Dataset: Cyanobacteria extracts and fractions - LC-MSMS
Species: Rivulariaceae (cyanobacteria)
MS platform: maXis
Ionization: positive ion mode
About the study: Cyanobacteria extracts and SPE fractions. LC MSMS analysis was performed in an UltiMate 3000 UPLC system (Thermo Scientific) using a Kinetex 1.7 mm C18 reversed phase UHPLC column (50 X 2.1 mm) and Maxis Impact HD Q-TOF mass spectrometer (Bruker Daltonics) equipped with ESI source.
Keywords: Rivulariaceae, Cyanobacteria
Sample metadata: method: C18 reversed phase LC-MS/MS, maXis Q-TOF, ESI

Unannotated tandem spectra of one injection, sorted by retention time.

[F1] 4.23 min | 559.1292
{"mz_values": [206.908,242.954,311.898,512.279,559.130],
 "intensity_values": [6,7,5,6,100]}

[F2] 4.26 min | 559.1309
{"mz_values": [288.904,298.870,503.081,559.128],
 "intensity_values": [5,5,6,100]}

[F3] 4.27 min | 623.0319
{"mz_values": [287.934,289.929,290.915,291.927,329.948,331.944,349.955,351.950,353.946,393.964,413.971,415.966,455.983,457.979,475.990,477.985,540.004,541.006,558.015,623.032],
 "intensity_values": [4,6,4,4,4,11,4,10,4,21,12,11,19,7,19,33,90,10,28,100]}

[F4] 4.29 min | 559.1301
{"mz_values": [353.163,439.133,460.005,495.106,559.127],
 "intensity_values": [4,4,4,4,100]}

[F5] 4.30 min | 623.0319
{"mz_values": [269.922,289.929,290.915,291.926,331.943,333.939,351.951,353.947,393.964,395.958,413.971,415.966,455.982,457.979,475.990,477.985,540.005,541.005,558.017,623.032],
 "intensity_values": [4,7,4,4,10,4,9,5,18,4,14,11,17,5,19,31,87,8,27,100]}

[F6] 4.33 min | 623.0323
{"mz_values": [289.929,331.943,333.939,351.950,393.962,395.959,413.972,415.967,455.982,457.980,475.990,477.985,478.982,540.004,541.006,558.015,623.032],
 "intensity_values": [5,10,5,6,18,4,11,11,17,6,18,30,4,81,10,28,100]}

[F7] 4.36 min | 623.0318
{"mz_values": [289.931,290.914,331.942,333.939,351.950,353.946,393.964,395.958,413.971,415.967,455.984,457.976,475.990,477.985,478.982,540.004,541.006,558.016,623.032],
 "intensity_values": [6,4,10,4,7,4,19,4,12,10,17,7,20,34,4,86,10,29,100]}

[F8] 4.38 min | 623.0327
{"mz_values": [269.922,289.930,311.935,329.948,331.943,351.952,353.945,373.957,393.962,395.960,413.970,415.965,455.982,457.980,475.990,477.986,478.988,540.004,541.008,558.016,623.031],
 "intensity_values": [4,6,4,4,11,8,4,4,18,4,11,13,15,5,16,32,4,88,11,27,100]}

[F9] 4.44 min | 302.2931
{"mz_values": [70.029,88.043,91.021,102.059,104.027,105.039,106.055,118.041,129.042,130.973,147.092,150.983,162.951,173.108,185.080,187.125,206.909,240.256,267.075,284.282,285.283,302.294],
 "intensity_values": [5,5,3,3,4,3,6,3,3,3,4,4,7,3,4,4,4,3,4,17,5,100]}

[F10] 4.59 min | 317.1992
{"mz_values": [105.039,107.056,117.040,121.036,141.044,145.076,155.060,157.076,207.015,208.013,209.010,223.046,224.049,225.026,226.025,227.012,266.984,281.037,283.020,284.018,299.049,300.045],
 "intensity_values": [4,3,4,3,3,4,3,4,23,4,5,17,4,100,22,7,5,8,7,3,12,3]}

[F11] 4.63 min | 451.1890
{"mz_values": [175.952,203.031,211.970,229.980,351.121,352.129,369.130,370.133,387.143,403.120,405.154,406.153,410.159,417.152,421.124,422.129,423.167,424.170,426.134,444.145,446.160,446.186],
 "intensity_values": [7,5,7,7,10,6,16,7,22,10,69,15,6,7,23,7,100,16,10,11,5,6]}

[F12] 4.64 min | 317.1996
{"mz_values": [91.021,93.036,105.038,107.054,109.071,119.056,131.061,143.062,155.061,156.068,159.094,161.071,162.950,169.079,183.094,185.113,197.112,207.014,208.015,223.049,225.026,227.007],
 "intensity_values": [20,16,17,26,12,11,10,11,13,11,13,24,13,12,11,19,13,38,11,18,100,11]}

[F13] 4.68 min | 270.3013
{"mz_values": [85.066,100.079,102.097,103.103,114.101,135.088,135.992,145.073,154.958,184.184,186.201,187.204,188.204,188.946,226.233,270.301],
 "intensity_values": [1,1,3,1,1,1,1,1,1,1,33,4,1,1,1,100]}

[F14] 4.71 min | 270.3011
{"mz_values": [85.067,102.096,108.059,130.974,184.184,186.201,187.203,212.924,226.238,270.301],
 "intensity_values": [2,5,1,1,3,29,3,1,1,100]}

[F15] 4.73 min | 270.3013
{"mz_values": [68.995,102.098,130.973,136.954,152.919,160.900,162.893,170.934,170.960,174.944,184.183,185.188,186.200,187.205,188.898,188.944,226.232,254.230,270.301],
 "intensity_values": [2,2,2,2,4,1,1,3,2,2,5,2,29,4,2,1,3,1,100]}

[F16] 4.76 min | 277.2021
{"mz_values": [67.020,77.002,79.019,81.034,84.926,91.021,93.038,95.017,95.052,105.013,105.039,107.055,109.071,117.039,119.056,121.073,131.055,133.073,135.089,147.092,149.106,157.076],
 "intensity_values": [11,7,35,13,11,59,100,15,11,8,25,33,14,7,11,36,15,27,42,12,7,7]}

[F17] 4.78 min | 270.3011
{"mz_values": [95.052,102.095,132.901,136.948,172.941,184.188,186.200,188.906,188.945,226.234,270.300],
 "intensity_values": [3,3,3,4,2,3,24,2,4,3,100]}

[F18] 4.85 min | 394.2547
{"mz_values": [137.996,138.996,148.999,149.999,156.008,158.005,177.065,307.142,315.152,325.158,343.170,351.185],
 "intensity_values": [74,6,13,6,100,8,8,5,5,18,39,6]}

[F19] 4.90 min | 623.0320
{"mz_values": [125.963,289.931,290.916,291.925,331.943,351.952,373.955,393.963,395.960,413.971,415.967,455.983,457.979,475.989,477.986,478.984,540.004,541.007,558.015,623.031],
 "intensity_values": [4,6,5,4,10,8,4,23,5,12,15,18,6,18,33,4,95,11,31,100]}

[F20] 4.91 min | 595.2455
{"mz_values": [107.053,144.954,182.974,240.949,246.942,247.942,264.951,282.966,284.992,295.182,300.978,306.926,331.204,337.169,349.228,355.055,369.224,375.016,387.236,535.122,577.237,595.246],
 "intensity_values": [5,11,6,5,5,5,12,31,5,5,29,5,16,7,5,6,7,13,5,5,5,100]}

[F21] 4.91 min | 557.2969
{"mz_values": [82.037,85.068,95.053,97.068,109.069,123.089,190.980,221.209,239.220,240.223,241.224,257.231,258.235,313.262,314.266,351.181,475.242,476.240],
 "intensity_values": [8,16,18,8,18,7,7,14,68,20,6,13,7,100,35,6,27,8]}

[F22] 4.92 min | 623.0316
{"mz_values": [289.929,290.915,331.943,351.951,353.945,373.954,393.963,413.971,415.967,455.982,457.980,475.989,477.985,540.004,541.008,558.014,623.032],
 "intensity_values": [6,4,11,7,5,4,20,16,14,20,5,22,33,89,9,29,100]}

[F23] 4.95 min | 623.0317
{"mz_values": [269.922,287.936,289.929,290.915,291.927,331.944,351.950,353.947,393.963,413.972,415.965,455.983,457.980,475.990,477.985,540.004,541.005,558.015,623.031],
 "intensity_values": [4,4,6,4,4,11,8,4,17,11,11,15,5,18,29,87,10,29,100]}

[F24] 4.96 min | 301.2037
{"mz_values": [91.022,93.037,105.038,107.055,117.040,119.057,121.072,131.059,133.074,135.091,141.044,143.060,145.076,147.091,157.077,159.092,161.109,169.077,171.095,173.110,223.131,301.203],
 "intensity_values": [44,18,47,26,55,45,23,100,43,16,16,25,54,25,27,56,19,20,19,62,16,39]}

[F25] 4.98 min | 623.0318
{"mz_values": [269.923,289.929,331.942,333.940,351.950,353.947,393.963,395.959,413.970,415.966,455.982,457.982,475.989,477.985,540.004,541.007,558.017,623.032],
 "intensity_values": [5,7,10,4,9,4,21,4,14,12,16,5,20,33,91,11,29,100]}

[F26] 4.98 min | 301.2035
{"mz_values": [79.021,91.021,93.037,95.054,105.039,107.054,117.041,119.056,129.042,131.058,133.073,143.060,145.076,147.091,157.077,159.094,169.077,171.092,173.109,187.126,199.127,301.205],
 "intensity_values": [22,53,26,31,53,25,84,43,35,100,37,43,75,22,24,50,24,33,45,25,23,38]}

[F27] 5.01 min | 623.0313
{"mz_values": [287.934,289.931,290.913,331.942,333.937,351.950,353.948,393.964,395.962,413.969,415.965,455.983,457.979,475.989,477.985,540.004,541.006,558.016,623.033],
 "intensity_values": [4,7,4,8,4,8,4,19,5,15,13,17,6,20,35,90,11,30,100]}

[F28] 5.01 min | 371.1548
{"mz_values": [60.978,120.949,158.902,267.990,268.971,284.995,285.995,299.046,306.984,345.200,355.945,368.418,371.154],
 "intensity_values": [3,4,3,3,6,9,3,6,4,4,5,4,100]}

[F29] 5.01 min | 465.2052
{"mz_values": [225.023,281.040,365.139,381.193,383.154,395.085,397.104,399.136,399.201,401.164,417.132,419.171,420.176,421.186,422.170,435.144,436.155,437.179,438.182,442.182,458.155,460.206],
 "intensity_values": [6,6,12,14,16,6,6,7,9,15,7,100,11,7,6,32,6,55,13,7,11,7]}

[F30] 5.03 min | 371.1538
{"mz_values": [91.022,100.942,133.050,148.987,185.962,228.977,242.951,245.916,268.966,278.251,284.999,299.049,313.934,371.155],
 "intensity_values": [6,8,5,5,5,5,5,7,6,5,8,6,8,100]}

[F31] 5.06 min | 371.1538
{"mz_values": [160.902,266.985,276.966,284.995,291.929,300.056,313.927,371.154],
 "intensity_values": [4,9,5,9,4,6,4,100]}

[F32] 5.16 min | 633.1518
{"mz_values": [371.153,501.117,531.115,548.123,556.090,633.153],
 "intensity_values": [11,5,7,5,5,100]}

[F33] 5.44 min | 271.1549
{"mz_values": [91.020,105.039,117.040,128.034,129.042,131.058,141.044,142.049,143.059,145.074,153.045,154.053,155.061,156.066,157.077,167.062,168.069,169.078,179.063,183.096,197.111,211.129],
 "intensity_values": [19,19,33,31,48,29,92,18,35,17,25,31,100,20,20,28,19,86,19,33,13,27]}

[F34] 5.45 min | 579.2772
{"mz_values": [249.026,273.102,309.104,310.108,311.108,313.098,327.116,328.119,329.120],
 "intensity_values": [1,2,100,20,3,1,50,11,2]}

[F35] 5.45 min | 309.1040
{"mz_values": [104.969,122.983,141.043,143.059,155.061,160.967,173.003,178.980,186.986,196.994,199.025,204.996,217.035,231.014,241.024,249.028,253.074,255.090,269.070,273.102,291.114,309.104],
 "intensity_values": [12,9,6,6,8,22,7,20,7,13,8,8,10,8,6,7,6,12,7,12,7,100]}

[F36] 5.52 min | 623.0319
{"mz_values": [289.928,291.927,331.943,351.951,393.963,413.970,415.966,455.984,457.980,475.990,477.986,478.984,540.004,541.007,558.015,559.020,623.032],
 "intensity_values": [5,4,11,6,20,11,13,17,4,19,32,4,86,8,28,4,100]}

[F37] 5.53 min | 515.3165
{"mz_values": [104.076,178.996,267.181,274.903,315.125,361.164,375.136,378.992,515.315],
 "intensity_values": [6,2,2,2,3,2,2,2,100]}

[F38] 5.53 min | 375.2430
{"mz_values": [188.899,201.108,236.910,286.990,373.225,375.242],
 "intensity_values": [6,7,6,6,10,100]}

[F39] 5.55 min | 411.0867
{"mz_values": [97.958,114.024,135.959,223.021,226.020,227.020,301.130,305.125,331.210,335.186,371.199,411.087],
 "intensity_values": [1,1,1,3,1,2,1,2,1,1,1,100]}

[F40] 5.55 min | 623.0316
{"mz_values": [289.930,331.944,351.952,353.944,393.964,413.971,415.967,455.981,457.981,475.990,477.986,540.004,541.006,558.016,623.033],
 "intensity_values": [5,10,7,4,15,10,10,14,5,16,29,81,9,25,100]}

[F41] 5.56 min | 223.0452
{"mz_values": [73.011,84.925,118.974,132.984,150.999,152.996,162.947,169.012,170.010,180.958,189.000,190.980,191.980,192.978,196.955,200.967,207.013,208.016,208.992,209.993,210.989,214.969],
 "intensity_values": [6,2,2,2,8,2,3,14,2,2,3,80,8,2,2,2,76,9,100,11,7,3]}

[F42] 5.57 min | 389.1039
{"mz_values": [149.020,151.000,167.032,169.011,207.013,208.013,208.995,223.046,224.046,225.025,226.026,227.021,265.005,266.986,281.037,282.039,283.019,284.019,284.997,299.049,300.050,301.048],
 "intensity_values": [11,2,9,2,25,4,3,42,7,100,17,10,2,3,14,3,6,1,4,34,8,5]}

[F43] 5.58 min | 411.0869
{"mz_values": [145.075,167.034,188.897,206.862,216.015,224.015,225.020,227.024,241.004,289.127,299.056,310.905,318.227,335.179,371.214,375.004,408.241,411.086],
 "intensity_values": [1,1,1,1,1,1,3,1,1,1,1,1,1,1,1,1,1,100]}

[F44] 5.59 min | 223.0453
{"mz_values": [73.011,84.926,98.955,130.977,132.985,149.020,150.998,162.946,169.013,176.959,190.980,191.980,194.976,196.956,197.961,198.969,207.013,208.015,208.993,209.994,210.991],
 "intensity_values": [4,9,4,3,5,3,8,6,10,4,59,10,3,3,6,3,84,13,100,10,14]}

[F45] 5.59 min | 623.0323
{"mz_values": [289.931,290.914,329.948,331.943,351.951,393.963,413.971,415.967,455.983,457.977,475.990,477.986,540.003,541.006,558.015,623.032],
 "intensity_values": [5,4,4,10,8,20,14,10,15,5,17,35,84,10,29,100]}

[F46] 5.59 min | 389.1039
{"mz_values": [148.999,149.020,167.032,169.014,207.013,208.014,208.993,209.010,223.046,224.046,225.025,226.025,227.018,265.004,266.986,281.038,282.040,283.018,285.001,299.049,300.050,301.049],
 "intensity_values": [3,11,14,2,25,5,4,4,40,6,100,21,8,4,3,15,2,8,4,37,7,4]}

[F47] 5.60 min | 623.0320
{"mz_values": [269.922,289.928,291.927,311.934,331.944,333.940,351.951,353.947,393.964,395.958,413.971,415.967,455.983,457.980,475.990,477.985,540.004,541.006,558.015,623.031],
 "intensity_values": [4,6,4,4,10,5,6,4,18,4,11,12,18,6,19,36,97,11,30,100]}

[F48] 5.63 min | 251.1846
{"mz_values": [67.017,79.019,81.035,91.021,93.037,95.053,105.038,107.055,109.071,117.040,119.057,121.072,123.089,131.057,133.074,135.053,135.090,145.076,149.072,159.093,173.108,215.160],
 "intensity_values": [42,39,100,20,59,90,19,53,39,9,14,44,13,26,17,11,39,25,16,9,9,15]}

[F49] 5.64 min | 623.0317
{"mz_values": [289.931,331.943,351.952,393.963,413.971,415.967,455.982,457.981,475.988,477.986,540.004,541.006,558.015,623.032],
 "intensity_values": [5,7,7,15,10,9,15,4,15,27,84,8,23,100]}

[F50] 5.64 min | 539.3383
{"mz_values": [289.134,290.138,291.138,307.146,308.149,309.150,325.157,326.161],
 "intensity_values": [57,10,1,100,17,2,7,1]}

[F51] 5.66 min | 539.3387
{"mz_values": [225.026,284.999,289.134,290.137,291.140,307.146,308.149,309.153,325.158,326.164],
 "intensity_values": [1,1,53,10,1,100,19,2,7,1]}

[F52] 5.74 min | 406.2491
{"mz_values": [81.038,90.948,112.996,173.111,201.020,210.057,271.152,307.137,316.216,328.923,334.226,335.229,406.248],
 "intensity_values": [3,2,3,3,2,3,4,4,7,2,46,9,100]}

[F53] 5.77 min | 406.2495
{"mz_values": [135.057,138.027,157.076,210.056,288.218,301.159,308.151,316.211,334.225,335.227,336.231,363.203,406.249],
 "intensity_values": [3,4,3,4,3,3,2,17,39,6,2,2,100]}

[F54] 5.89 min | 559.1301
{"mz_values": [119.057,130.970,224.962,238.921,305.121,356.845,409.181,476.923,540.394,559.127],
 "intensity_values": [9,6,6,7,5,5,6,5,6,100]}

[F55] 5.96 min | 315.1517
{"mz_values": [93.036,97.937,105.039,110.944,122.984,128.959,129.044,131.055,133.076,135.092,145.074,149.072,151.019,167.014,168.071,168.998,173.109,187.008,197.112,215.043,225.060,315.153],
 "intensity_values": [4,8,7,12,5,10,4,5,7,5,5,4,4,9,4,7,4,6,4,6,8,100]}

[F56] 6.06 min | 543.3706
{"mz_values": [198.971,200.933,291.151,292.152,293.144,309.162,310.165,311.168,313.161,327.174,328.184,332.185],
 "intensity_values": [1,1,33,7,2,100,18,2,1,19,2,1]}

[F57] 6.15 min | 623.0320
{"mz_values": [269.923,287.935,289.929,331.943,351.951,353.947,373.955,393.964,395.960,413.969,415.966,455.983,457.978,475.990,477.986,478.980,540.004,541.007,558.016,623.031],
 "intensity_values": [5,4,7,10,8,4,4,19,4,13,13,18,6,18,35,4,92,10,30,100]}

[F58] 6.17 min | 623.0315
{"mz_values": [269.922,287.933,289.929,290.914,309.939,311.935,331.943,351.950,353.945,393.964,413.969,415.968,455.981,457.977,475.991,477.986,478.988,540.003,541.006,558.014,559.019,623.032],
 "intensity_values": [5,4,7,5,4,4,11,9,5,21,15,12,19,7,21,40,4,91,10,33,4,100]}

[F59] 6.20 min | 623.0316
{"mz_values": [269.922,289.930,290.914,331.942,351.951,353.946,373.954,393.962,395.958,413.970,415.965,455.983,457.980,475.989,477.984,478.982,540.003,541.005,558.013,559.018,623.032],
 "intensity_values": [4,6,5,10,6,4,5,21,4,13,12,18,5,21,36,4,88,12,27,4,100]}

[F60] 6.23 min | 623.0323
{"mz_values": [125.964,269.922,287.935,289.930,291.926,331.944,351.951,353.945,373.954,393.963,395.958,413.971,415.964,455.982,457.977,475.990,477.986,478.985,540.003,541.008,558.016,623.032],
 "intensity_values": [4,5,4,7,5,8,7,5,5,21,4,11,14,18,7,18,37,5,97,10,31,100]}

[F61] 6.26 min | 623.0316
{"mz_values": [287.934,289.930,290.914,291.926,329.948,331.943,341.168,351.950,353.944,393.963,411.976,413.972,415.966,455.983,457.978,475.990,477.985,478.983,540.004,541.007,558.015,623.031],
 "intensity_values": [5,6,7,5,4,11,4,7,4,21,4,14,16,19,6,19,35,4,90,9,29,100]}

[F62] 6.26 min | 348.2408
{"mz_values": [255.081,304.178,341.168,342.186,346.165,348.241],
 "intensity_values": [4,4,19,6,5,100]}

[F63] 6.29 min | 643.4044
{"mz_values": [341.169,342.172,343.173,359.180,360.183,641.385],
 "intensity_values": [100,19,4,11,3,1]}
